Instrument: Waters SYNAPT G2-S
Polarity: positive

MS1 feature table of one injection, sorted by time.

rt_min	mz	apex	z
1.45	159.091	6.0e2	-
1.45	194.154	5.9e2	-
1.45	254.019	5.9e2	-
1.45	337.138	5.4e2	-
1.45	289.068	5.0e2	-
1.47	425.156	2.3e3	-
1.47	293.135	2.1e3	-
1.47	137.059	1.9e3	-
1.47	248.126	1.9e3	-
1.47	270.077	1.8e3	-
1.47	234.149	1.6e3	-
1.47	211.107	1.5e3	-
1.47	308.085	1.5e3	-
1.47	240.121	1.4e3	-
1.47	212.164	1.3e3	-
1.47	195.076	1.3e3	-
1.47	249.069	1.3e3	-
1.47	192.138	1.2e3	-
1.47	268.005	1.2e3	-
1.47	198.076	1.1e3	-
1.47	313.139	1.1e3	-
1.47	345.130	1.0e3	-
1.47	272.112	9.8e2	-
1.47	231.170	9.5e2	-
1.47	110.060	9.0e2	-
1.47	148.075	8.7e2	-
1.47	249.134	8.7e2	-
1.47	186.112	8.0e2	-
1.47	283.074	7.6e2	-
1.47	216.103	7.6e2	-
1.47	225.123	7.4e2	-
1.47	246.112	7.3e2	-
1.47	265.117	7.2e2	-
1.47	148.096	7.0e2	-
1.47	352.079	6.9e2	-
1.47	126.066	6.6e2	-
1.47	254.139	6.5e2	-
1.47	136.076	6.4e2	-
1.47	211.132	6.2e2	-
1.47	322.105	6.1e2	-
1.47	229.119	6.1e2	-
1.47	283.123	6.1e2	-
1.47	304.091	5.9e2	-
1.47	176.042	5.9e2	-
1.47	309.178	5.8e2	-
1.47	285.335	5.5e2	-
1.47	176.071	5.4e2	-
1.47	220.134	5.4e2	-
1.47	467.060	5.3e2	-
1.47	401.120	5.3e2	-
1.47	205.133	5.2e2	-
1.47	375.099	4.8e2	-
1.48	417.118	2.3e3	1
1.48	112.076	2.2e3	-
1.48	287.146	1.5e3	-
1.48	166.086	1.4e3	-
1.48	197.103	1.4e3	-
1.48	151.123	1.4e3	-
1.48	329.157	1.3e3	-
1.48	149.071	1.3e3	-
1.48	285.075	1.2e3	-
1.48	190.107	1.1e3	-
1.48	295.151	1.1e3	-
1.48	299.160	1.1e3	-
1.48	180.087	1.1e3	-
1.48	397.146	1.1e3	-
1.48	158.117	1.0e3	-
1.48	139.086	9.9e2	-
1.48	214.108	9.2e2	-
1.48	326.195	8.4e2	-
1.48	439.099	8.2e2	-
1.48	151.086	8.0e2	-
1.48	411.196	7.9e2	-
1.48	235.133	7.8e2	-
1.48	232.153	7.8e2	-
1.48	127.123	7.7e2	-
1.48	225.106	7.5e2	-
1.48	172.096	7.5e2	-
1.48	229.155	7.3e2	-
1.48	223.109	7.2e2	-
1.48	123.079	7.2e2	-
1.48	140.034	6.9e2	-
1.48	195.102	6.5e2	-
1.48	240.087	6.3e2	-
1.48	439.172	6.3e2	-
1.48	133.101	5.7e2	-
1.48	244.096	5.6e2	-
1.48	128.070	5.5e2	-
1.48	216.135	5.5e2	-
1.48	235.107	5.3e2	-
1.48	190.133	5.0e2	-
1.48	423.198	5.0e2	-
1.48	142.050	4.9e2	-
1.50	175.087	2.1e3	-
1.50	284.110	2.0e3	-
1.50	268.300	1.6e3	-
1.50	248.149	1.6e3	-
1.50	207.149	1.6e3	-
1.50	196.096	1.4e3	-
1.50	186.088	1.1e3	-
1.50	212.128	1.1e3	-
1.50	109.101	1.1e3	-
1.50	138.055	1.0e3	-
1.50	279.093	1.0e3	-
1.50	188.073	1.0e3	-
1.50	239.102	1.0e3	-
1.50	213.123	9.9e2	-
1.50	279.136	9.7e2	-
1.50	255.134	9.7e2	-
1.50	207.115	9.2e2	-
1.50	163.075	9.2e2	-
1.50	272.093	9.1e2	-
1.50	209.128	8.9e2	-
1.50	174.092	8.5e2	-
1.50	268.153	8.4e2	-
1.50	252.107	8.3e2	-
1.50	354.986	8.3e2	-
1.50	149.096	8.1e2	-
1.50	168.077	8.0e2	-
1.50	228.099	7.7e2	-
1.50	180.138	7.7e2	-
1.50	238.107	7.4e2	-
1.50	226.180	7.4e2	-
1.50	260.185	7.2e2	-
1.50	219.113	6.8e2	-
1.50	306.132	6.5e2	-
1.50	223.145	6.4e2	-
1.50	134.027	5.9e2	-
1.50	161.071	5.8e2	-
1.50	176.106	5.7e2	-
1.50	180.075	5.7e2	-
1.50	135.116	5.3e2	-
1.50	319.160	5.3e2	-
1.50	111.092	5.2e2	-
1.50	205.097	5.0e2	-
1.50	247.111	5.0e2	-
1.50	159.008	4.8e2	-
1.52	257.113	2.6e3	-
1.52	213.106	2.6e3	-
1.52	310.077	2.5e3	-
1.52	119.035	1.9e3	-
1.52	612.181	1.8e3	-
1.52	282.110	1.3e3	-
1.52	210.076	1.3e3	-
1.52	109.076	1.2e3	-
1.52	253.156	1.0e3	-
1.52	180.066	9.6e2	-
1.52	237.149	8.6e2	-
1.52	154.061	8.4e2	-
1.52	245.098	8.2e2	-
1.52	249.124	8.0e2	-
1.52	226.107	7.6e2	-
1.52	274.128	7.3e2	-
1.52	170.045	7.1e2	-
1.52	329.046	6.8e2	-
1.52	112.039	6.7e2	-
1.52	251.102	6.7e2	-
1.52	148.112	6.0e2	-
1.52	230.115	5.9e2	-
1.52	120.080	5.8e2	-
1.52	206.154	5.8e2	-
1.52	286.105	5.3e2	-
1.52	189.127	5.2e2	-
1.52	199.144	5.1e2	-
1.52	147.044	5.0e2	-
1.52	233.129	5.0e2	-
1.53	173.092	2.4e3	-
1.53	133.043	2.2e3	-
1.53	284.331	2.0e3	-
1.53	208.096	2.0e3	-
1.53	226.143	1.9e3	-
1.53	245.128	1.8e3	-
1.53	550.627	1.6e3	1
1.53	127.087	1.4e3	-
1.53	165.102	1.3e3	-
1.53	255.076	1.1e3	-
1.53	237.134	1.1e3	-
1.53	224.128	1.0e3	-
1.53	180.102	9.8e2	-
1.53	208.133	9.7e2	-
1.53	257.095	9.3e2	-
1.53	106.029	9.1e2	-
1.53	164.107	8.6e2	-
1.53	208.170	8.3e2	-
1.53	344.153	8.0e2	-
1.53	537.164	7.8e2	-
1.53	200.091	7.0e2	-
1.53	152.034	7.0e2	-
1.53	302.196	7.0e2	-
1.53	229.065	6.7e2	-
1.53	301.212	6.6e2	-
1.53	271.170	5.8e2	-
1.53	124.039	5.8e2	-
1.53	135.055	5.6e2	-
1.53	201.125	5.5e2	-
1.53	221.131	5.5e2	-
1.53	426.161	5.5e2	-
1.53	179.070	5.4e2	-
1.53	313.128	5.3e2	-
1.53	193.121	5.2e2	-
